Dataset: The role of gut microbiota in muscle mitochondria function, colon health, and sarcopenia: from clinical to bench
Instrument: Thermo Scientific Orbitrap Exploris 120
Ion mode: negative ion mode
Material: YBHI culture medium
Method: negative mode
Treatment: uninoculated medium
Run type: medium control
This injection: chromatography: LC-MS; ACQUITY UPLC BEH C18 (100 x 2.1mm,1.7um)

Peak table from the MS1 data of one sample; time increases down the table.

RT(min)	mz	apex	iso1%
4.90	120.0	1.5e5	-
4.91	293.1	4.7e5	-
4.91	75.0	4.4e5	-
4.91	176.9	4.0e5	-
4.91	391.0	3.2e5	-
4.91	90.0	3.1e5	-
4.91	663.1	1.6e5	-
4.91	489.0	1.5e5	-
4.92	565.2	2.7e5	-
4.92	198.9	1.5e5	-
4.93	309.2	2.6e5	-
4.93	467.1	1.7e5	-
4.94	295.0	3.0e5	-
4.96	283.3	2.3e5	-
4.96	386.3	2.0e5	28
4.96	314.9	1.5e5	-
4.99	319.1	1.6e5	-
5.01	384.2	2.3e5	-
5.08	311.0	1.9e5	-
5.10	295.0	1.4e6	-
5.10	283.3	2.2e5	-
5.10	372.3	1.6e5	-
5.17	216.9	2.2e5	-
5.18	295.0	1.9e6	-
5.18	291.1	3.3e5	-
5.18	254.9	1.9e5	-
5.18	504.1	1.5e5	-
5.19	312.9	2.5e5	20
5.19	215.1	1.5e5	-
5.19	372.0	1.5e5	-
5.20	294.0	4.9e5	-
5.21	172.0	6.4e5	-
5.21	252.9	4.6e5	12
5.21	171.0	1.9e5	-
5.21	296.0	1.5e5	-
5.23	234.9	7.9e5	10
5.23	144.1	2.5e5	-
5.24	174.9	1.5e6	-
5.25	373.0	5.9e5	-
5.25	188.1	2.2e5	-
5.25	311.0	1.6e5	-
5.26	239.0	5.3e5	-
5.26	291.1	2.2e5	-
5.27	112.0	7.9e5	-
5.28	283.3	2.1e5	-
5.29	176.1	3.0e5	-
5.32	315.0	1.6e5	-
5.34	79.0	1.7e5	-
5.35	293.2	2.0e5	20
5.39	155.0	3.8e5	-
5.41	336.9	2.3e5	31
5.42	295.0	5.3e5	-
5.42	197.0	1.5e5	-
5.52	283.3	2.0e5	-
5.69	283.3	2.0e5	-
5.88	283.3	2.0e5	-
5.93	255.2	3.8e5	17
